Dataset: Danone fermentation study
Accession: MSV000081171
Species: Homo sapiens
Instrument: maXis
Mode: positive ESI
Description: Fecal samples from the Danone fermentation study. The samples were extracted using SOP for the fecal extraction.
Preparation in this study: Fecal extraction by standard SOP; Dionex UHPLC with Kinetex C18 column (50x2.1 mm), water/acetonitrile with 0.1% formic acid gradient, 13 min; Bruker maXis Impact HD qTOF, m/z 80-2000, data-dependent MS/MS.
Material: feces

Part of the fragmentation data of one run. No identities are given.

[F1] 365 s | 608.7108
608.7039	100
133.0860	80
221.1462	55
177.1143	49
607.0613	47
317.2116	44
124.0811	40
89.0591	31
121.0630	31
318.2131	28
407.2125	27
605.4159	27
337.1043	27
311.2058	27
355.2362	22
606.4357	22
102.0679	22
289.1907	22
321.2380	21
451.2372	21
166.0913	20
247.2038	20
353.1968	20
606.7133	20
188.1043	19
209.0660	19
221.1219	19
496.2640	19

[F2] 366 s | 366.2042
366.2063	100
243.0977	7

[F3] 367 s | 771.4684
771.4612	100
768.9836	60
769.4898	46
133.0851	13
89.0601	9
177.1145	7
221.1374	6
291.2310	6
87.0426	5
247.2116	5
407.2089	5
760.4739	4
451.2328	3
768.4606	3
760.9661	3
117.0891	3
147.0816	3
309.1900	3
265.1557	3
767.4944	3
271.1595	2
728.3979	2
769.8140	2
124.0789	2
537.0468	2
769.3370	2
121.0635	2
229.1043	2

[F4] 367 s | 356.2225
356.2227	100
135.0433	66
255.1392	30
135.1180	22
234.1853	10
131.0485	9
133.1025	8
173.0613	6
161.0603	5
136.0475	5
215.1085	4
86.0966	4
256.1396	3
241.1221	3
123.0456	3
257.1537	3
185.0592	3
107.0872	2
283.1357	2
161.1308	2
81.0709	2
235.1910	2
149.1345	2
91.0531	2
157.0657	2
121.1041	2
341.2862	2
187.0751	2

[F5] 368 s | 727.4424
727.4369	100
725.4625	42
724.9612	34
133.0859	19
89.0588	9
221.1394	7
177.1113	7
451.2361	7
291.2345	6
724.4230	5
684.3857	4
121.0641	4
247.2038	4
363.1761	4
144.0792	3
724.4796	3
124.0822	3
716.9512	3
349.1782	3
102.0678	3
188.1004	3
87.0460	3
155.0978	2
399.2874	2
723.4844	2
452.2328	2
265.1656	2
407.2043	2

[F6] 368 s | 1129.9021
359.2953	100
753.6037	34
360.2985	25
754.6060	18
341.2841	13
735.5924	7
323.2735	6
195.1384	5
755.6113	5
149.1329	4
249.1853	4
263.2014	4
736.5952	4
163.1489	4
177.1647	4
361.3018	3
209.1540	3
342.2887	3
135.1173	3
223.1692	3
245.2275	2
277.2170	2

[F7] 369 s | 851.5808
475.2828	100
359.2953	67
341.2840	46
323.2737	28
476.2854	25
457.2733	14
360.2993	14
342.2870	10
98.9840	8
477.2885	6
163.1483	5
324.2780	5
135.1160	5
195.1409	5
205.1582	4
458.2756	4
177.1663	4
263.1989	3
209.1559	3
149.1345	3
361.3015	3
169.1220	3
241.1991	2
121.0999	2
175.1478	2
177.1273	2
264.2118	2

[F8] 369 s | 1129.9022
359.2952	100
753.6039	31
360.2981	25
754.6071	17
341.2844	12
735.5947	7
195.1385	5
323.2740	5
755.6113	5
249.1853	5
263.2018	4
209.1548	4
361.3023	3
736.5973	3
342.2879	3
163.1484	3
149.1330	3
177.1651	3
245.2268	3
223.1697	3
181.1230	2
277.2171	2
135.1178	2
191.1796	2
235.1707	2

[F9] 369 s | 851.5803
475.2829	100
359.2959	76
341.2852	49
323.2739	31
476.2858	22
360.2963	16
457.2714	12
324.2785	11
98.9842	11
342.2878	10
149.1322	9
249.1839	8
177.1678	6
263.2014	5
477.2815	4
808.0043	4
163.1466	4
187.1483	3
213.1618	3
195.1405	3
229.1976	3
458.2746	3
237.1852	3
135.1137	2
161.1357	2
241.1946	2
137.1313	2
851.5806	2

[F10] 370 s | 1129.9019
359.2950	100
753.6019	33
360.2985	26
754.6067	20
341.2847	13
735.5927	9
323.2720	6
755.6073	6
249.1849	5
195.1390	5
149.1333	4
263.2003	4
736.5994	4
177.1647	4
361.3021	4
245.2258	3
163.1487	3
205.1937	3
223.1683	3
342.2899	3
277.2163	3
209.1543	3
217.1970	2
191.1829	2

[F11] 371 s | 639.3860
639.3845	100
636.9039	30
637.4068	20
133.0846	8
628.3972	8
89.0601	6
636.3756	6
177.1133	5
121.0638	5
628.8923	5
291.2355	4
365.1394	4
166.0887	4
311.2077	3
210.1168	3
80.0540	2
451.2308	2
243.1478	2
331.1694	2
247.2045	2
273.2246	2
221.1407	2
636.7934	2
199.1225	2
127.1497	2
355.7290	2
85.1005	2
451.2700	2

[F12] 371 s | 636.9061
636.9023	100
337.1063	82
89.0598	44
133.0846	38
628.3927	30
338.1120	22
177.1108	22
121.0657	18
319.2239	15
377.2420	15
247.2090	14
629.3991	14
248.2130	14
291.2324	14
634.4250	13
628.8940	12
221.1413	12
625.9033	11
239.1516	10
243.1517	10
147.0805	10
309.1988	10
633.4208	10
540.2686	9
626.4206	9
124.0787	9
146.0942	9
271.1550	8

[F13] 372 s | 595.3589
595.3569	100
166.0862	37
592.8808	27
593.3802	16
584.3573	13
133.0856	12
291.2312	9
584.8627	7
89.0581	6
177.1128	6
592.3496	5
127.1469	5
121.0650	4
512.2054	4
247.2040	4
221.1369	3
243.1263	3
283.1801	3
319.2303	3
355.2263	3
167.0900	3
265.1646	2
199.1293	2
301.1426	2
155.0983	2
254.1454	2
222.1435	2
521.2977	2

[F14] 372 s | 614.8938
614.8928	100
337.1049	89
319.2243	74
133.0856	61
177.1118	32
612.4142	31
155.0994	29
89.0588	27
606.3738	20
603.8994	19
320.2248	18
247.2098	16
165.0871	16
543.8109	15
292.2303	15
604.4169	15
146.0910	15
135.0786	14
606.8811	13
199.1283	13
291.2333	12
408.1999	12
541.3353	12
451.2308	12
121.0643	11
252.1726	11
321.2357	11
612.3652	11

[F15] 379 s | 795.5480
795.5457	100
793.5316	17
793.4947	9
150.0985	4
502.3661	4
500.3397	4
791.5544	4
441.2990	3
793.4305	3
201.0960	3
616.6042	3
124.0742	3
791.5948	3
450.1011	3
95.0862	3
195.0995	3
297.1255	3
535.2653	3
163.1413	3
365.1292	3
481.2480	3
496.3218	3
155.1118	2
199.1519	2
368.1293	2
339.2211	2
505.1009	2
417.2665	2

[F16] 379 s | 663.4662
663.4675	100
184.0724	69
365.1360	61
661.4492	43
366.1405	24
661.3968	16
185.0774	15
319.2214	13
125.0017	13
337.1039	12
661.9089	11
321.2086	10
133.0852	8
353.2694	7
289.0194	6
251.1105	6
611.7202	6
367.2865	6
226.1449	5
429.3211	5
532.4397	5
611.3708	5
287.1704	5
476.8519	5
267.1595	5
309.2706	5
562.2665	5
587.1970	5

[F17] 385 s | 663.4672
663.4654	100
323.2552	10
661.4505	7
365.1371	4
660.5210	2
324.2529	1
337.1050	1
643.5080	1
364.2604	1
362.2323	1
227.1299	1
361.2355	1
482.3665	1
184.0739	1
266.0622	1
606.9560	1
366.1393	1
338.1167	1
661.3593	1
575.4186	1
345.0583	1
151.0710	1
365.0561	1
287.2366	1
643.3889	1
621.3853	1
645.5063	1
366.1648	1

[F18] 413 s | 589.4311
589.4298	100
587.3639	6
587.4180	4
586.4890	4
549.4481	3
121.0700	2
404.1688	2
147.1106	2
409.3495	2
569.4376	2
317.1771	2
408.3625	2
398.2411	2
529.3690	2
139.1141	2
415.3427	2
167.1099	2
242.1617	2
195.1005	2
471.1949	2
586.3901	2
283.0870	2
386.3126	2
431.3551	2
435.3043	2
583.3304	2
227.1433	1
405.2756	1

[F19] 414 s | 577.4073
575.4120	100
397.3469	65
577.4122	14
398.3506	12
415.3542	5
399.3643	3
575.2750	3

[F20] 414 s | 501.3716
501.3754	100
499.3737	46
177.0616	4
383.2422	3
498.2889	2
95.0845	2
485.3493	2
151.0802	2
133.0758	2
477.2801	2
141.1601	1
445.8180	1
428.3602	1
442.3691	1
444.5091	1
499.0089	1
237.1315	1
337.3125	1
167.1075	1
245.2275	1
493.9188	1
173.1077	1
337.1078	1
352.7430	1
439.3240	1
487.2988	1
498.0284	1
203.1265	1

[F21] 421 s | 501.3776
501.3764	100
499.3755	18
498.3601	2
268.1810	1
280.9881	1
102.0652	1
366.8488	1
481.3918	1
286.2339	1
419.2665	1
448.7842	1
498.3070	1
177.1011	1
155.0128	1
168.0571	1
283.1583	1
254.8556	1
80.9483	1
284.2647	1
399.0695	1
98.1020	1
135.0896	1
402.1637	1
133.0967	1
165.1269	1
401.3405	1
89.0509	1
167.1419	1

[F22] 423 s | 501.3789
501.3769	100
499.3740	19
482.3842	3
499.2743	2
133.0846	2
154.0870	2
483.3829	2
142.0809	2
390.2231	1
452.3669	1
125.1329	1
303.2247	1
97.9694	1
243.1300	1
453.3724	1
161.1314	1
196.0920	1
297.0824	1
444.2129	1
155.0736	1
428.0687	1
457.3313	1
498.3756	1
121.0999	1
458.2818	1
447.3481	1
464.3788	1
483.0250	1

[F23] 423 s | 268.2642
268.2646	100
155.1100	8
249.1435	6
164.9990	3

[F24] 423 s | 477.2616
477.2614	100
419.2327	12
251.0467	12
307.1120	8
458.3686	4
133.0822	3
363.1776	3
475.2927	3
474.2886	2
235.1663	2
364.1778	2
307.1886	2
366.1904	2
153.0711	2
393.0169	2
449.8033	2
197.0823	2
85.0300	2
393.3237	2
443.3510	2
475.0556	2
189.1645	1
339.2225	1
422.2564	1
381.1931	1
97.1005	1
187.1525	1
280.2125	1

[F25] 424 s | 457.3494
457.3513	100
197.0814	15
245.2291	4
198.0865	4
182.0570	3
237.0858	2
154.0633	2
325.2957	2
297.2617	2
455.2814	2
167.0689	2
237.1094	2
95.0844	2
337.0969	2
449.3201	2
117.0715	2
149.1327	1
441.3325	1
455.3093	1
109.0979	1
411.3548	1
454.4054	1
169.0854	1
136.1183	1
183.1186	1
202.0965	1
113.0950	1
131.0499	1

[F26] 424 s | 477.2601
477.2614	100
251.0461	17
363.1736	14
307.1074	9
419.2350	8
475.2951	8
364.1729	5
252.0512	4
363.1147	4
283.1687	4
475.3357	4
133.0695	3
204.1915	3
89.0620	3
270.0737	3
266.2057	3
243.0782	2
243.1693	2
219.1735	2
147.1153	2
309.2701	2
195.1321	2
461.2962	2
183.1007	2
365.2858	2
99.0286	2
201.1716	2
203.1816	2

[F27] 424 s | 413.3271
413.3241	100
411.3669	10
151.0749	7
354.3143	3
191.1132	3
411.3042	2
149.0553	2
215.0538	2
378.3172	2
377.3142	2
85.1004	2
353.3257	2
323.2823	2
123.1186	2
188.1097	2
276.2660	2
377.3608	2
411.2744	2
285.2535	2
173.0990	1
398.3002	1
147.1210	1
354.2785	1
158.9825	1
190.0946	1
112.0489	1
217.1983	1
282.2196	1

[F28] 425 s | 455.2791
197.0800	100
237.1078	25
455.2777	25
436.3725	19
437.3527	18
453.3164	16
239.1511	16
133.0800	15
198.0808	15
339.3160	15
89.0612	13
440.3568	13
84.0795	12
241.0933	11
227.1612	11
231.1020	11
339.2635	11
147.1134	11
175.1484	11
87.0434	10
431.1727	10
439.3503	10
123.0796	10
121.0672	9
134.1071	9
121.1033	9
173.0190	9
187.1501	8

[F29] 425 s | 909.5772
909.5773	100
864.5678	16
905.6089	11
907.5877	9
906.6254	8
907.5460	7
204.1330	7
863.5610	6
713.4538	6
906.5660	5
341.2761	5
753.4608	5
835.6161	5
99.0474	4
402.8526	4
142.0258	4
493.2892	4
889.8934	4
513.3046	4
125.0038	3
269.1019	3
284.8906	3
369.1389	3
413.1945	3
786.4540	3
155.1115	3
260.2177	3
363.1748	3

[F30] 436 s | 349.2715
349.2739	100
179.1423	32
293.2197	8
235.0653	7
121.0994	7
290.2560	7
106.0494	6
83.0882	6
297.8570	6
189.1305	6
122.0636	5
347.2670	5
109.0991	5
218.1197	5
304.0467	5
145.0988	4
135.0826	4
81.0683	4
254.9922	4
151.0913	4
202.1089	4
308.9593	4
333.2970	4
180.1431	3
192.1487	3
252.9154	3
331.2478	3
332.1394	3

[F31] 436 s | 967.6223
967.6168	100
921.6065	15
963.6594	11
615.4270	8
922.6245	7
87.0418	6
964.6304	5
676.4779	5
502.3809	5
965.5345	5
148.0800	5
521.3406	5
227.1324	4
530.2961	4
617.4185	4
963.5906	4
88.0487	4
507.3458	4
512.3687	4
531.3129	4
532.3649	4
903.6087	4
311.1726	4
499.2993	4
339.2851	4
498.3523	4
965.3875	4
535.2548	4

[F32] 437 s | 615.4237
615.4220	100
613.4302	8
203.0542	8
140.0672	8
613.3380	6
612.4844	5
242.0884	5
279.2281	5
353.1751	4
189.1544	4
314.2596	4
142.0714	3
265.1727	3
507.3695	3
205.1164	3
578.8656	3
282.0842	3
306.1730	3
597.4069	3
263.1823	2
307.1592	2
315.2437	2
497.3704	2
563.3125	2
459.2704	2
529.3906	2
85.1001	2
344.9898	2

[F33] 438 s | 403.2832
403.2816	100
371.2549	26
163.0760	15
337.2015	13
149.1304	10
401.2859	10
129.0199	10
231.7473	9
135.0449	8
133.0868	7
372.2554	7
195.1223	7
259.1740	6
383.3342	6
144.0881	6
203.1109	6
373.2431	6
401.3473	6
85.1006	6
86.0971	6
95.0294	6
135.1161	6
154.1267	6
325.8570	6
157.0123	5
297.2457	5
369.0049	5
400.3030	5

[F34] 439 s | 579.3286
262.9949	100
180.9900	57
579.3348	53
234.9995	47
449.1959	34
188.9979	20
207.0032	17
216.9904	16
505.2647	16
375.1167	15
244.9823	15
349.1784	14
577.3936	14
152.9940	13
198.9999	13
145.0054	12
319.0608	12
523.2682	10
237.0552	10
191.0118	10
264.0007	9
450.2003	9
506.2561	8
170.9831	7
293.1188	7
347.1226	7
291.0618	6
172.9987	6

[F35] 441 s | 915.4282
601.3102	100
602.3149	28
315.0957	13
789.9814	8
471.1788	7
677.9777	7
259.0349	6
179.0665	5
499.2353	5
527.2566	5
565.9633	4
180.0712	4
526.2738	4
603.3207	4
528.2320	3
769.9809	3
248.9165	3
433.9457	3
789.8911	3
912.5740	3
247.9358	3
471.3563	3
321.9352	2
225.1875	2
241.0213	2
657.9733	2
454.9352	2
538.2517	2

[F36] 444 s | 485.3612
485.3596	100
483.3835	12
467.3821	1
482.3568	1
236.1708	1
113.0975	1
481.4582	1
483.2577	1
470.7818	1
283.2011	1
367.1412	1
305.2553	1
428.2382	1
142.9483	1
210.9898	1
83.0851	1
383.1336	1
415.1660	1
465.3148	1
81.0325	1
367.2474	1
465.3653	1

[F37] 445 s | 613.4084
186.1248	100
361.2569	90
611.4416	78
449.8054	63
611.3795	63
81.0288	59
317.1761	56
337.1051	56
609.9129	56
303.1692	54
175.1296	51
273.1893	51
539.2025	51
611.6298	51
604.5114	46
357.2538	42
231.1362	41
414.3988	41
601.4219	41
192.0594	39
83.0850	38
117.0872	38
127.0093	35
321.2296	35
380.3010	35
319.1822	34
321.7450	34
333.2192	34

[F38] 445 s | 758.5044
758.4998	100
755.5185	14
751.4919	12
755.5652	12
337.0988	11
744.5048	11
746.7018	10
669.2319	10
184.0766	10
337.0447	9
172.0691	9
490.1400	8
404.8481	8
701.4934	8
149.0610	8
156.0649	8
539.4048	8
412.1468	8
121.0281	7
725.5300	7
756.5577	7
391.1960	7
480.3064	7
558.3948	7
665.4189	7
742.5648	7
752.4783	7
249.1031	7

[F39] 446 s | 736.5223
574.4680	100
556.4571	87
575.4679	29
736.5312	18
538.4432	16
557.4698	13
154.0875	12
172.0996	12
337.1041	11
155.0674	11
558.4691	9
733.5162	9
734.4727	8
733.4483	6
576.4786	6
154.0653	5
309.1166	5
233.0590	5
539.4446	5
729.4672	5
213.1560	5
577.4715	5
734.3972	5
137.0610	4
425.2267	4
573.4174	4
621.3956	4
261.1253	4

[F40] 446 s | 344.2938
163.0758	100
344.2952	96
86.0980	8
84.0793	6
303.7000	6
164.0835	6
105.0304	6
279.2420	6
241.1200	5
93.0727	5
180.1481	4
121.0312	4
121.1048	4
150.0625	4
129.0949	4
293.1370	4
259.1973	4
323.2143	4
124.9349	3
133.1017	3
331.1962	3
135.0973	3
164.0477	3
217.1964	3
195.1653	3
240.0603	3
119.0501	3
138.0903	3

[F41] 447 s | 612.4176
612.4113	100
337.0960	9
244.1714	8
117.0935	7
610.4314	6
263.2350	6
609.9108	6
81.0730	6
609.8834	5
149.1277	5
609.3601	5
163.0728	5
365.1265	5
135.1231	4
302.2173	4
303.2138	4
608.8563	4
261.1934	4
279.2240	4
538.3247	4
155.1021	4
609.3979	4
137.0912	4
338.1247	4
461.2677	4
137.0486	3
230.9443	3
575.8589	3

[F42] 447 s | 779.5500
779.5496	100
337.1044	16
775.4433	16
775.6125	12
436.2604	12
777.4321	12
767.5311	11
195.1447	10
777.5214	10
189.1631	9
358.6729	9
772.0033	9
151.0711	8
395.2502	8
498.3599	8
566.4292	8
777.5705	8
440.2864	8
89.0585	7
135.1152	7
352.1136	7
461.3875	7
466.3653	7
483.3068	7
307.8660	7
509.3126	7
528.3467	7
696.0067	7

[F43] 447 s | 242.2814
242.2844	100
142.9537	6
85.1022	4
135.1015	3
127.0750	3
169.1961	3
187.1286	2

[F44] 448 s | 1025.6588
1025.6600	100
1021.7087	14
980.6513	8
1022.7006	7
307.1889	6
979.6277	5
117.0887	5
531.3392	5
813.5949	4
563.3792	4
921.6122	4
1007.1843	4
334.8674	4
567.3273	4
463.2169	3
521.0917	3
331.1505	3
365.1296	3
671.4539	3
685.1846	3
87.0442	3
393.2162	3
470.7397	3
599.2493	3
924.6936	3
355.2914	3
481.3676	3
499.3636	3

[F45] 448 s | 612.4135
612.4175	100
609.4052	13
117.0908	13
317.1754	10
244.1603	7
601.9167	7
241.1511	7
175.1349	6
608.1306	6
604.3926	6
172.0820	6
274.1472	6
586.2198	6
163.0524	5
214.1575	5
171.1003	5
213.0871	5
555.4155	5
273.1856	5
608.8595	5
213.1673	4
414.3970	4
415.2436	4
444.0771	4
447.8264	4
609.9327	4
119.0864	4
142.1629	4

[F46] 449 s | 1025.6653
1025.6538	100
1021.6995	10
551.3186	7
1022.7104	4
503.3693	4
1022.6122	4
1020.6819	4
934.6797	4
456.2306	4
879.3749	4
296.2361	3
882.0170	3
1005.7938	3
271.1501	3
917.6172	3
954.6246	3
244.9106	3
829.1760	3
429.3463	3
841.4961	3
286.8473	3
438.0845	3
540.2900	3
739.9310	3
121.1012	3
300.1474	3
482.3506	3
550.3781	3

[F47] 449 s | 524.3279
142.0278	100
522.5991	73
524.3268	68
87.0420	28
521.3545	27
229.1452	17
168.0765	16
451.2955	14
164.9221	13
337.2659	13
351.0314	12
522.4077	11
131.0890	11
215.1833	11
439.1369	11
482.1672	11
178.1659	11
325.1892	11
97.1003	10
177.1132	10
280.1782	10
452.2458	10
505.3914	9
191.1839	8
259.2069	8
195.0632	8
481.3377	8
485.3010	8

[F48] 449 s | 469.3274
469.3279	100
187.0361	38
186.9923	8
466.3927	6
467.3463	6
467.5374	6
232.2319	5
424.8111	5
449.7928	5
133.0858	5
244.1456	5
327.1842	5
301.2115	5
239.1510	4
129.1264	4
467.3051	4
206.1310	4
372.0512	4
85.0668	4
105.0670	4
173.1371	4
175.1513	4
203.1101	3
306.1846	3
421.3531	3
424.7831	3
466.3089	3
89.0607	3

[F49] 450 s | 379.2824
379.2824	100
195.1223	12
101.0124	10
333.3053	9
204.0604	8
361.3042	8
315.2246	8
339.3178	7
260.9237	7
224.0987	6
163.1437	6
339.1839	6
149.0598	6
151.0068	6
215.1756	6
261.1187	6
377.1831	6
179.0824	6
83.0844	5
377.2607	5
135.1127	5
161.1339	5
176.9924	5

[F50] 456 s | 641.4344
641.4344	100
639.4215	10
244.1707	9
175.1347	8
638.9583	7
117.0902	6
638.3893	6
639.4688	6
337.1043	5
186.1280	5
81.0324	4
133.0827	4
338.1058	4
563.3784	4
233.1726	4
471.3477	4
545.3552	3
215.1501	3
139.1536	3
596.3523	3
401.2845	3
427.3556	3
639.2739	3
302.7111	3
327.1629	3
335.2200	3
456.3239	3
167.0802	2

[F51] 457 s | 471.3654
471.3591	100
469.3605	20
460.8493	9
109.0622	8
95.0850	8
426.3575	8
323.2189	7
131.0320	7
170.9348	7
468.3472	7
81.0722	7
204.1117	6
327.1112	6
127.1508	6
340.9872	6
436.3235	6
141.0690	6
120.0924	6
136.0755	6
195.1379	6
281.1956	6
327.2327	6
356.2655	6
468.4139	6
97.0487	5
205.0149	5
231.0490	5
125.0641	5
